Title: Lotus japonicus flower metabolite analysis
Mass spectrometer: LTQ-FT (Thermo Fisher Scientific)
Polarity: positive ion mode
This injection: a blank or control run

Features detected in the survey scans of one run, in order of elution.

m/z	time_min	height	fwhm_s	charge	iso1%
392.288	37.96	3.5e3	9	-	-
323.298	37.96	2.9e3	6	-	-
283.175	38.03	2.2e3	4	-	-
460.313	38.08	2.0e3	7	-	-
345.231	38.09	4.0e3	6	-	-
432.281	38.13	3.0e3	24	-	-
296.270	38.22	3.4e3	12	-	-
323.298	38.22	2.9e3	15	-	-
464.374	38.23	2.7e3	8	-	-
268.212	38.27	1.9e3	4	-	-
283.175	38.32	2.6e3	5	-	-
373.262	38.35	2.9e3	16	-	-
295.262	38.41	3.7e3	16	-	-
323.299	38.41	3.1e3	6	-	-
392.288	38.49	2.6e3	10	-	-
296.271	38.57	3.3e3	7	-	-
611.184	38.57	2.2e3	5	-	-
252.213	38.62	2.5e3	4	-	-
213.018	38.64	2.4e3	9	-	-
238.202	38.66	2.1e3	5	-	-
296.269	38.71	2.4e3	4	-	-
241.184	38.71	2.3e3	6	-	-
295.262	38.74	3.6e3	33	-	-
432.281	38.77	3.3e3	8	-	-
460.313	38.77	1.8e3	4	-	-
296.271	38.79	3.7e3	4	-	-
464.373	38.91	2.7e3	17	-	-
392.288	38.96	2.9e3	12	-	-
208.039	39.04	2.3e3	4	-	-
241.184	39.11	2.6e3	5	-	-
392.288	39.11	2.5e3	14	-	-
296.271	39.15	3.1e3	7	-	-
323.299	39.15	2.9e3	19	-	-
294.272	39.18	2.3e3	6	-	-
432.281	39.21	3.5e3	6	-	-
296.271	39.31	3.3e3	6	-	-
241.184	39.31	3.2e3	6	-	-
464.374	39.37	3.7e3	15	-	-
373.263	39.47	2.9e3	5	-	-
295.262	39.48	3.2e3	25	-	-
283.176	39.52	2.4e3	4	-	-
296.270	39.55	3.4e3	13	-	-
392.288	39.57	3.0e3	5	-	-
238.201	39.59	2.6e3	6	-	-
296.271	39.62	3.2e3	10	-	-
252.213	39.62	2.3e3	4	-	-
373.262	39.72	3.7e3	14	-	-
432.280	39.74	1.9e3	4	-	-
239.149	39.86	3.3e3	23	-	-
323.298	39.86	3.1e3	9	-	-
392.287	39.99	3.0e3	12	-	-
611.184	40.10	2.5e3	7	-	-
266.228	40.11	3.9e3	47	-	-
295.262	40.14	3.3e3	12	-	-
464.374	40.20	2.2e3	4	-	-
306.264	40.21	2.6e3	6	-	-
239.149	40.27	3.3e3	18	-	-
323.299	40.27	3.0e3	9	-	-
392.288	40.28	2.6e3	9	-	-
611.186	40.30	2.8e3	10	-	-
638.215	40.30	2.5e3	8	-	-
432.281	40.34	2.3e3	4	-	-
323.299	40.40	3.1e3	6	-	-
392.288	40.40	3.0e3	4	-	-
283.175	40.60	2.7e3	6	-	-
392.288	40.67	2.6e3	6	-	-
323.299	40.67	2.3e3	9	-	-
239.149	40.69	2.7e3	6	-	-
464.373	40.70	2.5e3	9	-	-
301.205	40.72	2.4e3	6	-	-
241.184	40.82	2.5e3	11	-	-
460.311	40.88	2.2e3	10	-	-
306.264	40.91	2.9e3	6	-	-
464.374	40.96	3.2e3	8	-	-
283.175	40.96	3.0e3	13	-	-
295.262	41.05	3.2e3	16	-	-
296.271	41.08	3.7e3	33	-	-
283.175	41.15	3.9e3	9	-	-
295.262	41.28	3.4e3	22	-	-
239.149	41.30	3.3e3	14	-	-
283.175	41.32	2.8e3	4	-	-
328.227	41.34	2.1e3	4	-	-
241.184	41.35	2.6e3	9	-	-
323.299	41.35	2.4e3	7	-	-
464.374	41.42	2.2e3	8	-	-
392.288	41.45	3.2e3	9	-	-
373.263	41.55	3.5e3	9	-	-
239.149	41.56	3.4e3	7	-	-
301.205	41.56	2.8e3	6	-	-
306.264	41.61	3.1e3	6	-	-
295.262	41.66	2.5e3	4	-	-
373.263	41.67	3.6e3	9	-	-
296.271	41.69	3.5e3	8	-	-
266.228	41.70	3.7e3	8	-	-
241.184	41.74	3.6e3	4	-	-
306.264	41.74	2.7e3	6	-	-
610.184	41.94	3.1e3	7	-	-
323.298	42.06	2.7e3	4	-	-
373.263	42.22	3.1e3	9	-	-
437.345	42.22	2.9e3	5	-	-
432.281	42.30	2.4e3	8	-	-
296.269	42.33	2.9e3	4	-	-
241.183	42.35	3.0e3	5	-	-
295.262	42.49	3.2e3	8	-	-
281.251	42.56	2.6e3	6	-	-
323.299	42.56	2.6e3	5	-	-
296.267	42.62	2.3e3	4	-	-
295.262	42.67	3.2e3	9	-	-
392.288	42.67	2.7e3	6	-	-
373.261	42.80	3.6e3	3	-	-
295.262	42.82	2.7e3	4	-	-
437.346	42.88	3.9e3	36	-	-
296.269	42.93	3.7e3	9	-	-
295.262	42.93	3.0e3	5	-	-
239.149	43.00	3.0e3	6	-	-
373.263	43.00	2.8e3	10	-	-
323.299	43.03	2.1e3	5	-	-
283.175	43.05	2.9e3	6	-	-
296.271	43.10	3.3e3	11	-	-
295.262	43.13	3.7e3	14	-	-
392.287	43.13	2.3e3	5	-	-
345.232	43.16	2.2e3	5	-	-
464.374	43.18	2.5e3	6	-	-
432.281	43.21	2.2e3	5	-	-
323.298	43.26	3.5e3	6	-	-
392.288	43.38	3.4e3	4	-	-
296.270	43.41	3.7e3	4	-	-
241.184	43.43	2.7e3	4	-	-
392.288	43.46	2.0e3	4	-	-
296.270	43.48	3.1e3	4	-	-
239.149	43.59	2.9e3	6	-	-
323.298	43.61	3.0e3	10	-	-
306.264	43.64	3.1e3	4	-	-
296.269	43.64	2.9e3	6	-	-
373.262	43.67	3.8e3	11	-	-
295.262	43.68	3.6e3	25	-	-
437.346	43.68	3.4e3	16	-	-
241.184	43.95	3.0e3	9	-	-
306.264	43.99	3.7e3	6	-	-
296.271	43.99	3.7e3	6	-	-
295.262	44.07	3.2e3	17	-	-
437.346	44.23	3.2e3	18	-	-
345.231	44.24	2.2e3	6	-	-
296.271	44.26	3.3e3	12	-	-
306.264	44.42	3.0e3	13	-	-
238.201	44.42	2.5e3	5	-	-
460.312	44.42	1.7e3	4	-	-
323.298	44.43	2.4e3	10	-	-
373.263	44.45	3.1e3	6	-	-
241.184	44.48	3.2e3	3	-	-
296.269	44.52	2.6e3	7	-	-
239.149	44.52	2.4e3	10	-	-
373.263	44.56	3.2e3	4	-	-
392.288	44.56	2.2e3	4	-	-
296.271	44.67	2.9e3	12	-	-
373.262	44.69	2.9e3	9	-	-
238.201	44.77	2.1e3	4	-	-
239.149	44.82	2.7e3	13	-	-
432.280	44.87	2.4e3	8	-	-
241.184	44.95	3.6e3	10	-	-
373.262	45.01	2.7e3	4	-	-
295.262	45.06	3.9e3	19	-	-
345.232	45.07	3.1e3	4	-	-
301.205	45.16	2.3e3	4	-	-
306.264	45.24	2.9e3	25	-	-
432.281	45.24	2.6e3	6	-	-
345.232	45.34	2.1e3	6	-	-
296.270	45.41	3.5e3	4	-	-
392.287	45.41	3.3e3	4	-	-
306.264	45.46	2.3e3	7	-	-
296.271	45.47	3.7e3	4	-	-
283.175	45.50	2.2e3	7	-	-
373.262	45.52	3.8e3	7	-	-
638.215	45.55	2.3e3	6	-	-
345.232	45.61	3.4e3	8	-	-
432.280	45.64	2.7e3	7	-	-
295.262	45.66	3.3e3	16	-	-
296.269	45.67	3.0e3	6	-	-
437.345	45.69	3.5e3	15	-	-
392.288	45.69	3.1e3	10	-	-
296.270	45.75	3.3e3	6	-	-
323.299	45.78	2.5e3	7	-	-
283.175	45.80	2.8e3	6	-	-
432.281	45.81	2.9e3	4	-	-
239.149	45.95	3.0e3	5	-	-
392.287	46.03	2.4e3	4	-	-
283.175	46.04	2.8e3	6	-	-
323.298	46.09	2.5e3	4	-	-
432.280	46.18	3.2e3	5	-	-
296.271	46.20	3.4e3	11	-	-
306.264	46.25	3.1e3	16	-	-
301.206	46.26	3.7e3	4	-	-
241.184	46.26	2.3e3	4	-	-
239.149	46.32	2.8e3	10	-	-
283.175	46.39	2.8e3	7	-	-
373.263	46.41	2.4e3	6	-	-
295.262	46.42	3.6e3	30	-	-
392.288	46.44	3.1e3	7	-	-
437.346	46.48	3.0e3	7	-	-
432.281	46.49	2.2e3	4	-	-
